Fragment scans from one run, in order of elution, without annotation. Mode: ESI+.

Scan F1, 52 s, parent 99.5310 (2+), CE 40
Peak m/z  I
55.018  34
56.965  999
58.505  58
60.045  72
67.510  470
68.008  31
69.034  53
71.049  94
72.044  107
74.975  40
76.515  739
77.013  137
79.018  205
85.520  362
86.018  98
88.023  216
97.008  101
97.029  47

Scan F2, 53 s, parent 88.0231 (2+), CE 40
Peak m/z  I
56.965  999
58.505  58
60.045  87
67.510  349
70.065  58
71.049  184
74.975  34
76.515  548
77.013  86
79.018  44
85.521  213
86.018  64
88.023  86

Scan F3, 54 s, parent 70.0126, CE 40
Peak m/z  I
56.965  999
67.510  326
68.050  164

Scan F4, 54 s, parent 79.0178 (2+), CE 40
Peak m/z  I
56.965  999
58.505  72
67.510  386
76.515  497
85.520  74

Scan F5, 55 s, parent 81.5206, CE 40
Peak m/z  I
53.039  91
56.965  999
60.958  124
71.029  87
79.054  44

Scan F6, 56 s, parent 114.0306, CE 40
Peak m/z  I
72.044  62
86.071  999
104.082  71

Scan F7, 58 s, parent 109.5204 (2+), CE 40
Peak m/z  I
53.039  31
56.965  999
57.034  186
60.045  30
67.055  84
76.515  154
81.034  69
81.070  58
84.015  69
85.521  99
87.004  34
89.007  31
90.904  78
97.991  32
98.012  135
107.018  31
116.002  76

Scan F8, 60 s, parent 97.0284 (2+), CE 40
Peak m/z  I
55.018  21
55.055  58
56.050  99
56.943  19
56.965  556
60.045  69
67.510  129
69.034  353
69.045  68
70.029  52
72.937  22
76.515  451
77.013  80
78.997  92
79.018  95
79.054  18
80.013  106
83.523  53
85.521  282
86.018  66
88.023  103
97.029  999

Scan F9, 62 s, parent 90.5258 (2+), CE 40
Peak m/z  I
56.965  999
58.505  63
67.510  406
76.515  576
79.018  90
85.520  109
88.023  133

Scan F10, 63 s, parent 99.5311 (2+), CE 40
Peak m/z  I
56.965  999
58.505  59
60.045  50
67.510  344
71.049  31
72.044  90
76.515  655
77.013  67
79.018  190
85.521  298
86.018  54
88.023  266
97.007  89
97.029  35

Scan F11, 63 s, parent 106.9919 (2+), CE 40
Peak m/z  I
54.642  45
55.575  43
56.965  367
60.045  511
60.958  74
71.929  109
72.090  51
73.762  44
78.997  86
79.054  353
83.505  48
84.022  51
84.081  228
88.039  50
88.953  282
95.050  59
97.008  999
156.467  54

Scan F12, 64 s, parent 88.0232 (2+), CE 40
Peak m/z  I
56.965  999
58.505  52
60.045  80
67.510  314
74.976  33
76.515  572
77.013  52
79.018  52
85.521  222
86.018  49
88.023  100

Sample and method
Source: Canis lupus familiaris
MS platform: Thermo Q Exactive Orbitrap
Material: serum
Run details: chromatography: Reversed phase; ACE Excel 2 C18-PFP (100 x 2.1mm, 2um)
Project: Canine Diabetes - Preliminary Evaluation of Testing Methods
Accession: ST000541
